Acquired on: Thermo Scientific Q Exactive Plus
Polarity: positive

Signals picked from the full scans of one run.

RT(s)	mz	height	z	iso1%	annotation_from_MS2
38	84.9597	5.4e7	-	-
38	90.5257	4.7e7	-	-
38	86.0964	2.6e7	-	-
38	92.0422	4.4e6	-	-
40	94.0449	8.3e7	1	2
40	123.0401	4.8e7	1	4
40	169.0455	2.1e7	1	3
40	146.0296	1.6e7	1	14
40	95.0436	1.3e7	-	-
40	92.5409	9.5e6	-	-
40	92.0425	8.6e6	-	-
40	103.0501	6.0e6	-	-
40	124.0409	5.5e6	-	-
40	128.0189	2.3e8	1	12
40	151.0350	2.2e8	1	4
40	82.5371	1.3e8	1	0
40	241.9992	8.8e7	1	24
40	99.5309	7.0e7	-	-
40	91.5421	5.8e7	1	1
40	100.0241	5.5e7	1	2
40	265.0152	4.6e7	1	27
40	223.9887	3.8e7	1	20
40	83.5359	3.7e7	-	-
40	152.0358	2.6e7	1	9
40	83.0375	2.5e7	-	-
40	83.0146	2.3e7	1	4
40	218.9834	1.4e7	1	24
40	86.9926	1.4e7	1	14
40	83.0388	1.2e7	-	-
40	200.9725	1.1e7	1	24
40	94.5452	1.0e7	-	-
40	97.9911	8.0e6	-	-
40	101.0249	7.4e6	1	5
40	94.5465	6.5e6	-	-
40	111.0389	5.2e6	-	-
40	182.9618	4.5e6	-	-
41	110.0084	3.0e8	1	3
41	84.9597	2.2e8	1	1
41	125.9860	1.9e8	1	3
41	82.0139	1.8e8	1	2
41	86.0964	5.8e7	1	5
41	239.9662	4.9e7	1	11
41	143.9966	4.8e7	1	3
41	167.0125	4.2e7	1	6
41	111.0093	4.0e7	1	5
41	216.9504	3.4e7	1	10
41	257.9767	2.9e7	1	13
41	198.9395	2.4e7	1	13
41	81.5206	2.1e7	-	-
41	103.1227	1.9e7	-	-
41	214.9171	1.5e7	-	-
41	91.0273	1.1e7	-	-
41	102.9700	1.0e7	-	-
41	136.0078	9.7e6	-	-
41	234.9608	7.6e6	1	14
41	139.5270	6.7e6	-	-
41	232.9278	6.4e6	-	-
41	88.9525	5.9e6	-	-
41	280.9927	5.7e6	1	12
41	255.9438	5.4e6	-	-
41	89.1072	5.4e6	-	-
41	185.0230	4.6e6	-	-
42	91.5422	5.0e7	-	-
43	147.1124	3.4e8	1	7
43	130.0860	1.6e8	1	6
43	309.1650	4.1e7	1	12	fructosyl-lysine, C12H24N2O7 [M+H]+
43	133.0969	2.5e7	-	-
43	116.0703	1.9e7	-	-
43	188.1754	1.6e7	1	11	N1-Acetylspermidine, C9H21N3O [M+H]+
43	163.1074	1.3e7	-	-	5-hydroxylysine, C6H14N2O3 [M+H]+
43	146.0810	9.6e6	-	-	C6H12NO3+
43	129.1020	7.0e6	-	-
43	231.0649	4.7e6	-	-
43	115.0864	4.6e6	-	-
43	215.0874	4.5e6	-	-
43	175.1186	9.7e7	1	6	Arginine, C6H14N4O2 [M+H]+
43	156.0766	5.3e7	1	6	histidine, C6H9N3O2 [M+H]+
43	189.1594	9.9e6	-	-	Nepsilon,nepsilon,nepsilon-trimethyllysine, C9H20N2O2 [M+H]+
43	110.0710	9.2e6	-	-
44	213.0745	6.8e6	-	-
45	265.1114	1.3e7	-	-	C12H17N4OS+
45	151.6254	1.3e7	2	14
45	246.1810	7.0e6	-	-	C11H24N3O3+
46	104.1067	1.8e8	1	6
46	134.1173	3.9e7	1	6
46	185.0320	1.1e7	-	-
46	133.0603	1.1e7	-	-
46	90.0548	2.1e8	1	3
46	112.0503	1.0e8	1	4
46	147.0762	6.6e7	1	5	Glutamine, C5H10N2O3 [M+H]+
46	126.0217	6.1e7	1	2
46	134.0445	4.9e7	-	-	C4H7NO4 [M+H]+
46	214.0585	3.5e7	1	6
46	203.1500	2.0e7	-	-
46	163.9776	1.7e7	-	-
46	223.0935	1.1e7	-	-
46	253.1291	1.0e7	-	-
46	225.1231	9.6e6	1	9
46	134.0809	8.6e6	-	-
46	224.1126	7.9e6	-	-
46	88.0392	7.6e6	-	-
46	255.1335	6.7e6	-	-
46	167.0734	5.8e6	-	-
46	215.0692	5.4e6	-	-
46	244.1653	4.9e6	-	-
46	251.0362	4.5e6	-	-
47	148.0601	3.7e8	1	6
47	176.1026	1.3e8	1	6	Citrulline, C6H13N3O3 [M+H]+
47	130.0496	1.1e8	1	5
47	120.0653	1.0e8	1	4
47	159.0762	7.9e7	1	6
47	84.0444	5.2e7	1	4
47	162.1122	5.0e7	1	6	C7H16NO3+
47	175.1076	3.3e7	1	9
47	102.0548	2.7e7	-	-
47	219.0263	2.7e7	1	6
47	229.1292	1.9e7	-	-	C9H17N4O3+
47	205.1180	1.1e7	1	10
47	381.0786	7.9e6	-	-
47	115.0864	7.2e6	-	-
47	247.1397	6.8e6	-	-
47	166.0530	6.8e6	-	-
47	132.0653	6.8e6	-	-
47	272.1712	6.7e6	1	11
47	203.0522	6.6e6	-	-
47	113.0707	6.5e6	-	-
47	143.0813	5.6e6	-	-
48	116.0701	1.4e7	-	-
48	146.0811	1.4e7	1	7
48	164.0915	6.8e6	-	-
48	175.0711	6.0e6	-	-
48	198.0968	4.9e6	-	-
48	282.0865	4.7e6	-	-
48	434.2236	4.6e6	1	18
48	147.1206	5.6e7	1	4
48	104.0704	2.6e7	-	-
48	161.0918	1.4e7	-	-
48	310.1126	1.1e7	-	-	C11H20NO9+
48	171.0761	1.0e7	-	-
48	276.1186	9.8e6	1	11
49	131.1176	6.7e7	1	6
49	204.0863	6.0e7	1	8	C8H14NO5+
49	222.0968	3.2e7	1	9	C8H16NO6+
49	189.1229	3.0e7	1	8
49	260.0527	2.2e7	1	8
49	186.0757	1.9e7	1	8	C8H12NO4+
49	117.0737	1.6e7	1	8
49	287.1232	8.1e6	-	-
49	369.1496	8.0e6	-	-
49	144.0653	4.6e6	-	-
50	118.0859	1.2e9	1	0
50	119.0893	6.9e7	1	3
50	138.0547	5.2e7	1	7
50	244.0924	1.3e7	-	-
50	246.1080	1.2e7	1	9
50	102.0628	1.1e7	-	-
50	101.0787	6.5e6	-	-
50	176.0915	5.6e6	-	-
50	351.1753	5.5e6	1	19
50	83.0491	5.4e6	-	-
50	256.0809	4.4e6	-	-
50	130.0859	3.8e8	1	7
50	160.1329	3.0e8	1	9	C8H18NO2+
50	229.1543	3.0e8	1	12
50	141.0655	2.0e8	1	6
50	145.1332	1.7e8	1	7
50	182.0808	1.4e8	1	9	C9H12NO3+
50	137.0455	8.4e7	1	6
50	123.0550	6.3e7	1	5
50	84.0807	5.1e7	1	6
50	139.0499	4.3e7	1	5
50	121.0645	4.2e7	-	-
50	152.0564	3.7e7	1	5
50	133.0315	3.2e7	-	-
50	187.1073	3.0e7	1	7
50	217.1180	2.7e7	1	11	H-thr-pro-oh, C9H16N2O4 [M+H]+
50	159.1489	2.6e7	1	9
50	241.1542	2.6e7	1	14	C12H21N2O3+
50	165.0543	2.5e7	-	-
50	153.0404	2.3e7	-	-
50	136.0754	2.3e7	-	-	C8H10NO+
50	173.0918	2.1e7	1	6
50	136.0615	1.9e7	-	-
50	155.0812	1.7e7	1	7
50	203.1021	1.6e7	1	9
50	230.1859	1.5e7	-	-
50	230.1132	1.4e7	-	-
50	231.0971	1.3e7	1	10
50	128.1067	1.2e7	-	-
50	138.0910	1.0e7	-	-
50	203.1387	1.0e7	-	-
50	186.0869	9.5e6	-	-
50	245.1128	9.4e6	-	-
50	227.1022	9.2e6	1	12
50	226.0818	9.2e6	-	-
50	123.0438	9.1e6	-	-
50	434.1879	9.0e6	1	20
50	174.0758	8.5e6	-	-
50	212.1389	8.3e6	-	-
50	162.0580	6.9e6	-	-
